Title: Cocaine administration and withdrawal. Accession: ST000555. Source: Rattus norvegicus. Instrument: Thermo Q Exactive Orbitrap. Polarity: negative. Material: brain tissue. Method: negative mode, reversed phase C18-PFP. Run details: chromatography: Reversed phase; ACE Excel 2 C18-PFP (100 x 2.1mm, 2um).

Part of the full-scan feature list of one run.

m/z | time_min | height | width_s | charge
340.2 | 0.69 | 3.3e4 | 3 | -
228.1 | 0.69 | 3.2e4 | 3 | -
339.1 | 0.69 | 2.7e4 | 6 | -
467.9 | 0.69 | 2.7e4 | 3 | -
324.0 | 0.69 | 2.2e4 | 4 | -
239.0 | 0.69 | 2.2e4 | 3 | -
283.2 | 0.69 | 2.1e4 | 2 | -
314.3 | 0.69 | 2.0e4 | 2 | -
539.9 | 0.69 | 1.9e4 | 2 | -
407.0 | 0.69 | 1.8e4 | 4 | -
534.0 | 0.69 | 1.7e4 | 2 | -
743.0 | 0.69 | 1.6e4 | 2 | -
133.1 | 0.69 | 1.5e4 | 2 | -
940.5 | 0.69 | 1.0e4 | 4 | -
884.7 | 0.69 | 7.6e3 | 3 | -
385.1 | 0.70 | 4.6e4 | 2 | -
521.0 | 0.70 | 3.0e4 | 4 | -
369.1 | 0.70 | 2.9e4 | 5 | -
338.0 | 0.70 | 2.6e4 | 2 | -
257.0 | 0.70 | 2.1e4 | 7 | -
121.0 | 0.70 | 2.0e4 | 3 | -
153.1 | 0.70 | 1.2e4 | 6 | -
205.0 | 0.70 | 1.2e4 | 3 | -
241.1 | 0.70 | 9.9e3 | 2 | -
379.0 | 0.71 | 3.7e4 | 2 | -
103.0 | 0.71 | 3.4e4 | 5 | -
349.2 | 0.71 | 2.7e4 | 3 | -
727.0 | 0.71 | 1.2e4 | 2 | -
544.0 | 0.71 | 3.3e4 | 1 | -
692.3 | 0.71 | 2.0e4 | 2 | -
721.0 | 0.71 | 1.7e4 | 4 | -
717.1 | 0.71 | 7.3e3 | 4 | -
502.0 | 0.72 | 4.5e4 | 2 | -
844.1 | 0.72 | 4.3e4 | 2 | -
671.7 | 0.72 | 2.0e4 | 2 | -
845.5 | 0.72 | 1.1e4 | 2 | -
843.0 | 0.72 | 1.1e4 | 1 | -
774.7 | 0.73 | 2.9e4 | 2 | -
176.0 | 0.73 | 2.1e4 | 2 | -
522.3 | 0.73 | 6.1e3 | 3 | -
